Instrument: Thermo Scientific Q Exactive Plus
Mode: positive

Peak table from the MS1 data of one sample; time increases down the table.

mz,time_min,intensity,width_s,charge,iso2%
434.321,13.62,4.7e6,4,2,-
322.274,13.62,2.0e6,3,-,-
438.342,13.62,2.0e6,4,1,-
425.808,13.62,9.5e5,3,-,-
443.297,13.62,5.8e5,4,-,-
272.258,13.63,1.3e6,3,-,-
587.423,13.63,1.2e6,5,2,-
532.383,13.63,8.0e5,3,-,-
506.360,13.63,7.6e5,5,2,-
806.582,13.64,3.5e6,3,1,-
412.308,13.64,3.1e6,3,2,-
488.357,13.64,2.0e6,2,1,-
403.795,13.64,1.5e6,3,2,-
394.316,13.64,1.2e6,4,-,-
565.410,13.64,1.1e6,7,2,-
414.786,13.64,1.1e6,3,-,-
353.268,13.64,6.0e5,3,-,-
449.287,13.64,5.9e5,3,-,-
361.234,13.66,4.3e6,3,1,-
444.331,13.66,3.8e6,3,1,-
405.261,13.66,2.2e6,3,1,-
227.128,13.66,1.2e6,3,-,-
383.279,13.66,1.2e6,3,-,-
835.183,13.67,7.4e5,3,-,-
830.228,13.67,6.6e5,2,-,-
219.174,13.67,6.5e5,3,-,-
628.426,13.68,2.5e6,5,1,-
543.397,13.68,1.2e6,7,2,-
644.457,13.68,7.3e5,4,1,-
521.384,13.70,1.5e6,6,2,-
700.483,13.70,9.6e5,6,1,-
723.486,13.70,8.0e5,3,1,-
270.243,13.70,6.6e5,2,-,-
657.478,13.71,1.2e6,3,1,-
679.459,13.72,1.6e6,3,1,-
572.400,13.72,5.4e5,6,2,-
499.371,13.74,1.3e6,8,2,-
635.433,13.75,2.8e6,3,1,-
613.451,13.75,2.2e6,3,1,-
477.358,13.75,1.5e6,7,2,-
788.571,13.75,1.0e6,7,1,-
500.360,13.75,8.2e5,2,2,-
550.386,13.75,6.8e5,6,2,-
279.159,13.78,3.6e6,3,1,-
149.023,13.78,2.4e6,3,-,-
716.514,13.78,1.9e6,8,1,-
478.347,13.78,1.4e6,3,2,-
540.534,13.78,1.3e6,47,1,-
528.373,13.78,9.9e5,5,2,-
297.242,13.78,9.6e5,6,-,-
269.247,13.78,8.5e5,4,-,-
301.141,13.78,6.9e5,3,-,-
607.380,13.78,6.2e5,3,-,-
456.334,13.79,3.1e6,4,2,-
506.360,13.79,1.1e6,5,2,-
862.608,13.79,7.6e5,7,1,-
214.216,13.80,4.0e6,4,-,-
786.201,13.80,3.6e6,2,1,-
672.451,13.80,3.0e6,5,1,9
672.487,13.80,2.7e6,4,1,-
791.156,13.80,1.7e6,2,-,-
228.232,13.80,1.3e6,3,-,-
563.355,13.80,7.1e5,3,-,-
570.456,13.80,6.4e5,2,-,-
434.321,13.81,4.0e6,3,2,-
484.347,13.81,8.0e5,6,2,-
341.229,13.83,3.4e6,3,-,-
336.274,13.83,3.2e6,3,-,-
806.582,13.83,2.7e6,3,1,-
526.431,13.83,1.8e6,3,-,-
319.248,13.83,1.4e6,3,-,-
412.308,13.83,1.3e6,3,-,-
314.287,13.83,1.2e6,13,-,-
714.498,13.83,6.1e5,6,-,-
363.274,13.84,1.5e6,3,-,-
644.457,13.84,1.2e6,5,1,-
89.058,13.84,1.1e6,7,-,-
290.269,13.84,7.9e5,4,-,-
441.329,13.84,7.4e5,9,-,-
682.483,13.84,6.9e5,6,2,-
688.482,13.84,6.9e5,8,-,-
97.424,13.84,6.5e5,5,-,-
512.378,13.85,4.6e6,5,1,-
482.404,13.85,3.2e6,3,1,-
556.405,13.85,3.0e6,5,1,-
326.196,13.85,2.4e6,2,-,-
600.431,13.85,2.1e6,5,1,-
344.279,13.85,1.2e6,5,1,-
767.512,13.85,8.4e5,2,-,-
407.300,13.85,6.4e5,3,-,-
765.496,13.85,6.4e5,5,1,-
510.364,13.85,5.3e5,6,-,-
429.282,13.87,2.6e6,4,1,-
473.308,13.87,1.1e6,5,1,-
85.100,13.87,1.0e6,6,-,-
416.806,13.87,5.3e5,12,-,-
438.378,13.88,4.0e6,3,1,-
638.457,13.88,1.1e6,7,2,-
723.485,13.88,1.1e6,3,-,-
89.060,13.88,7.5e5,6,-,-
535.381,13.88,7.4e5,5,2,-
660.470,13.88,7.1e5,7,2,-
676.424,13.88,7.1e5,3,1,-
517.333,13.88,6.6e5,5,-,-
848.628,13.89,4.7e6,7,1,14
679.459,13.89,2.3e6,3,-,-
632.400,13.89,1.4e6,2,-,-
545.365,13.89,1.2e6,3,-,-
616.443,13.89,1.2e6,6,2,-
529.380,13.89,8.1e5,4,-,-
635.433,13.91,4.0e6,2,1,-
394.352,13.91,1.8e6,3,-,-
424.818,13.91,1.6e6,8,2,-
613.451,13.91,1.4e6,5,-,-
327.250,13.92,4.6e6,4,-,-
507.368,13.92,2.1e6,3,2,-
588.373,13.92,1.5e6,2,-,-
435.809,13.92,7.4e5,9,2,-
594.932,13.92,6.4e5,8,-,-
569.425,13.93,2.4e6,3,-,-
686.467,13.93,2.2e6,5,1,-
501.339,13.93,1.6e6,4,-,-
349.273,13.93,1.1e6,6,-,-
433.332,13.93,8.6e5,8,2,-
350.326,13.93,6.1e5,3,-,-
544.347,13.94,2.0e6,3,-,-
758.524,13.94,1.2e6,5,1,-
396.219,13.94,1.1e6,4,1,36
247.242,13.94,1.0e6,3,-,-
655.458,13.94,9.1e5,3,-,-
213.185,13.94,6.1e5,4,-,-
227.200,13.94,6.1e5,3,-,-
457.312,13.96,3.9e6,3,-,-
525.398,13.96,3.8e6,3,-,-
732.545,13.96,2.2e6,7,1,13
500.321,13.97,2.9e6,5,1,-
526.430,13.97,1.4e6,3,-,-
572.417,13.97,1.3e6,7,2,-
594.431,13.97,1.2e6,9,1,-
261.242,13.97,9.2e5,7,-,-
455.332,13.97,7.3e5,2,-,-
556.405,13.98,2.8e6,3,1,-
482.404,13.98,2.4e6,3,1,-
85.100,13.98,1.5e6,4,-,-
97.425,13.98,1.0e6,5,-,-
431.315,13.98,8.4e5,3,-,-
465.820,13.98,7.5e5,3,-,-
89.058,13.98,5.7e5,5,-,-
98.512,14.00,4.1e6,17,-,-
438.378,14.00,3.4e6,3,1,-
864.624,14.00,2.5e6,3,1,-
432.815,14.00,1.7e6,2,-,-
774.555,14.00,1.7e6,5,1,-
394.352,14.00,1.5e6,4,-,-
443.807,14.00,1.5e6,2,-,-
85.101,14.00,1.4e6,4,-,-
846.612,14.00,1.1e6,6,1,-
165.112,14.00,1.0e6,5,-,-
391.304,14.00,9.9e5,3,-,-
436.363,14.00,8.2e5,3,-,-
348.289,14.00,6.1e5,2,-,-
601.420,14.00,5.8e5,5,2,-
512.378,14.01,4.8e6,3,1,-
528.391,14.01,1.8e6,7,2,-
550.404,14.01,1.5e6,7,2,-
579.407,14.01,9.1e5,5,2,-
340.303,14.01,7.7e5,12,1,-
720.451,14.01,7.4e5,5,1,-
746.524,14.01,5.8e5,5,-,-
419.316,14.02,4.1e6,3,2,-
346.271,14.02,3.6e6,2,1,-
456.295,14.02,2.4e6,3,1,-
421.794,14.02,1.9e6,3,2,-
410.803,14.02,1.9e6,3,2,-
461.250,14.02,1.2e6,3,-,-
676.425,14.02,1.1e6,3,1,-
702.499,14.02,7.6e5,5,-,-
432.324,14.02,7.6e5,7,2,-
423.810,14.02,5.9e5,8,2,-
730.494,14.04,2.3e6,6,1,-
369.261,14.04,1.8e6,3,-,-
283.224,14.04,1.2e6,5,-,-
557.394,14.04,6.6e5,5,2,-
506.379,14.05,1.6e6,8,2,-
632.400,14.05,1.5e6,4,1,-
658.472,14.05,9.5e5,6,-,-
228.232,14.05,8.5e5,3,-,-
388.790,14.05,8.5e5,2,-,-
781.527,14.05,7.5e5,4,1,-
462.334,14.05,7.0e5,4,-,-
564.295,14.06,8.9e5,2,-,-
429.318,14.06,7.3e5,3,-,-
978.244,14.06,5.4e5,3,-,-
321.240,14.08,3.9e6,3,-,-
320.279,14.08,3.0e6,3,1,-
281.247,14.08,2.1e6,3,-,-
614.447,14.08,1.4e6,6,-,-
316.285,14.08,9.9e5,2,-,-
440.322,14.08,9.7e5,3,-,-
394.204,14.08,6.2e5,3,-,-
588.374,14.09,2.2e6,3,1,8
570.421,14.09,1.9e6,5,1,-
737.501,14.09,1.7e6,3,1,-
81.393,14.09,9.9e5,3,-,-
642.478,14.09,8.8e5,4,-,-
429.282,14.09,7.0e5,3,-,-
513.368,14.09,6.5e5,6,2,-
544.347,14.12,3.7e6,3,1,9
818.582,14.12,3.4e6,7,1,-
380.300,14.12,3.1e6,3,1,-
693.475,14.12,2.9e6,3,1,-
561.397,14.12,1.8e6,5,-,-
484.366,14.12,1.5e6,8,2,-
539.414,14.12,9.6e5,5,-,-
671.493,14.12,9.3e5,3,1,-
549.303,14.12,8.0e5,2,-,-
491.355,14.12,7.2e5,6,2,-
507.367,14.12,6.9e5,4,2,-
774.555,14.13,1.0e6,4,-,-
524.371,14.13,8.1e5,6,1,-
649.448,14.14,4.5e6,4,1,-
627.467,14.14,1.6e6,3,-,-
485.355,14.14,1.2e6,6,2,-
608.429,14.14,5.2e5,7,2,-
500.321,14.15,3.9e6,4,1,-
505.276,14.15,2.3e6,5,1,-
463.342,14.15,2.3e6,4,2,-
200.201,14.15,1.3e6,3,-,-
129.987,14.15,8.5e5,17,-,-
518.374,14.15,8.1e5,6,-,-
128.143,14.15,7.0e5,83,-,-
394.316,14.17,3.2e6,4,1,-
399.271,14.17,2.0e6,4,1,-
730.529,14.17,1.8e6,4,1,-
336.274,14.17,8.3e5,5,-,-
141.958,14.17,7.9e5,24,-,-
184.985,14.17,7.6e5,24,-,-
136.021,14.17,5.8e5,43,-,-
438.342,14.18,4.2e6,5,1,-
482.368,14.18,3.9e6,4,1,-
441.329,14.18,2.9e6,4,2,-
526.394,14.18,2.8e6,9,1,-
583.441,14.18,2.7e6,4,-,-
614.446,14.18,1.7e6,6,1,-
443.297,14.18,1.6e6,4,1,-
487.323,14.18,9.7e5,5,-,-
667.479,14.18,9.2e5,6,2,-
174.128,14.18,7.2e5,125,-,-
621.397,14.18,6.5e5,3,-,-
564.403,14.18,5.9e5,8,2,-
702.499,14.18,5.9e5,5,-,-
122.096,14.18,5.5e5,62,-,-
628.498,14.18,5.3e5,3,-,-
686.504,14.19,3.8e6,3,1,-
427.357,14.19,1.6e6,4,1,-
744.509,14.19,1.2e6,6,1,-
658.473,14.19,1.0e6,6,1,-
165.091,14.19,8.8e5,4,-,-
492.363,14.19,8.4e5,5,2,-
626.409,14.19,7.0e5,2,-,-
445.367,14.21,1.5e6,4,1,-
584.473,14.21,1.4e6,3,-,-
820.598,14.21,1.2e6,4,1,-
645.466,14.21,8.8e5,8,2,-
419.316,14.21,8.6e5,3,-,-
577.370,14.21,7.8e5,3,-,-
142.159,14.21,7.3e5,81,-,-
527.456,14.21,7.1e5,9,1,-
542.390,14.21,5.5e5,8,-,-
453.839,14.22,2.4e6,9,2,-
570.420,14.22,2.4e6,6,1,-
906.671,14.22,2.1e6,8,1,19
464.830,14.22,2.0e6,9,2,-
511.403,14.22,1.2e6,4,-,-
455.333,14.22,1.2e6,4,1,-
470.350,14.22,1.1e6,6,1,-
623.452,14.22,1.0e6,9,2,-
816.566,14.22,9.9e5,6,1,-
100.112,14.22,7.6e5,114,-,-
445.326,14.22,7.4e5,9,2,-
690.438,14.22,5.5e5,5,-,-
776.572,14.23,2.5e6,4,1,-
540.446,14.23,2.2e6,3,1,-
355.245,14.23,8.5e5,3,-,-
110.522,14.23,6.5e5,6,-,-
513.368,14.23,6.1e5,6,-,-
501.355,14.25,6.6e5,4,-,-
589.302,14.25,5.7e5,4,-,-
98.512,14.26,3.6e6,13,-,-
602.388,14.26,9.3e5,3,-,-
496.420,14.27,3.4e6,3,1,-
85.100,14.27,1.3e6,7,-,-
448.337,14.27,1.2e6,6,1,-
601.439,14.27,1.2e6,8,2,-
693.475,14.27,1.1e6,3,-,-
536.388,14.27,9.2e5,3,2,-
558.363,14.27,8.6e5,3,-,-
85.102,14.27,7.4e5,10,-,-
491.355,14.27,5.4e5,7,-,-
489.317,14.27,5.3e5,3,-,-
788.535,14.29,2.2e6,6,1,10
649.448,14.29,1.8e6,4,1,-
579.426,14.29,1.6e6,9,2,-
423.362,14.29,1.4e6,3,-,-
559.382,14.29,1.4e6,3,-,-
832.597,14.29,1.3e6,5,1,-
834.613,14.29,9.4e5,7,-,-
452.831,14.29,7.7e5,7,-,-
608.428,14.29,6.1e5,5,-,-
97.424,14.29,5.3e5,11,-,-
452.394,14.30,3.4e6,3,1,-
482.368,14.30,2.8e6,4,-,-
514.376,14.30,1.5e6,4,2,-
658.473,14.30,1.1e6,4,-,-
438.378,14.30,5.8e5,4,-,-
110.020,14.31,3.7e6,15,-,-
605.422,14.31,2.0e6,4,1,-
514.336,14.31,8.6e5,3,-,-
463.823,14.31,8.0e5,5,2,-
586.415,14.31,6.6e5,6,2,-
492.363,14.33,3.4e6,3,2,-
461.345,14.33,3.4e6,6,2,-
614.446,14.33,1.9e6,3,-,-
408.368,14.33,1.8e6,3,1,-
515.355,14.33,1.6e6,3,1,-
498.363,14.33,8.7e5,20,2,-
561.397,14.34,3.5e6,3,1,-
228.232,14.34,1.9e6,3,-,-
790.587,14.34,1.6e6,5,1,-
557.413,14.34,1.3e6,9,2,-
539.415,14.34,6.6e5,3,-,-
564.403,14.34,5.4e5,6,-,-
470.350,14.35,3.2e6,4,2,-
438.342,14.35,2.6e6,3,1,-
495.389,14.35,1.7e6,4,-,-
734.466,14.35,7.7e5,2,1,-
494.405,14.35,6.9e5,2,-,-
335.151,14.35,6.2e5,4,-,-
540.446,14.35,5.8e5,3,-,-
904.655,14.35,5.7e5,9,-,-
570.421,14.36,3.6e6,3,1,-
341.266,14.36,3.3e6,4,1,-
333.151,14.36,9.0e5,4,-,-
364.342,14.36,6.0e5,3,-,-
613.299,14.38,4.8e6,3,1,8
430.322,14.38,4.7e6,3,1,-
746.561,14.38,3.8e6,5,1,-
451.363,14.38,3.2e6,4,-,-
496.420,14.38,1.2e6,4,1,-
590.309,14.38,9.7e5,4,-,-
690.441,14.38,7.7e5,2,1,-
470.311,14.38,7.3e5,2,-,-
707.491,14.38,6.6e5,5,-,-
429.373,14.38,6.1e5,11,1,-
542.390,14.38,6.1e5,6,2,-
439.824,14.38,6.0e5,3,2,-
876.624,14.39,2.5e6,7,1,-
535.399,14.39,1.4e6,9,2,-
878.638,14.39,1.4e6,4,1,-
450.379,14.39,8.6e5,3,-,-
450.815,14.39,7.6e5,3,2,-
520.376,14.39,7.0e5,6,2,-
438.816,14.39,5.2e5,7,2,-
646.415,14.40,9.9e5,2,1,-
672.488,14.40,6.4e5,6,1,-
394.316,14.40,5.6e5,3,-,-
834.614,14.42,2.5e6,4,1,-
426.324,14.42,1.4e6,4,2,-
428.802,14.42,8.1e5,4,-,-
242.248,14.42,6.0e5,3,-,-
417.811,14.42,5.9e5,3,-,-
469.343,14.42,5.3e5,3,-,-
513.387,14.43,1.3e6,10,1,-
383.277,14.43,9.8e5,3,-,-
487.324,14.43,7.0e5,3,-,-
790.588,14.44,3.6e6,4,1,12
602.389,14.44,1.1e6,3,1,-
447.330,14.44,7.2e5,3,2,-
275.258,14.47,9.1e5,4,-,-
297.240,14.47,8.8e5,4,-,-
513.888,14.47,6.9e5,10,-,-
443.298,14.47,5.9e5,6,-,-
334.295,14.48,1.3e6,3,-,-
558.363,14.48,1.2e6,3,1,-
394.316,14.50,1.9e6,4,1,-
656.493,14.50,7.8e5,3,-,-
707.491,14.51,1.5e6,3,-,-
540.410,14.51,1.3e6,5,1,-
452.358,14.51,9.9e5,5,1,-
484.472,14.51,5.9e5,9,1,-
663.465,14.54,1.3e6,4,1,-
612.467,14.54,1.3e6,4,1,-
514.337,14.54,1.1e6,3,-,-
470.350,14.54,7.6e5,4,2,-
744.546,14.54,6.3e5,3,1,-
482.860,14.55,1.9e6,9,2,-
493.851,14.55,1.4e6,10,2,-
589.302,14.55,1.3e6,4,1,-
496.384,14.55,1.0e6,10,1,-
846.577,14.55,8.5e5,6,1,17
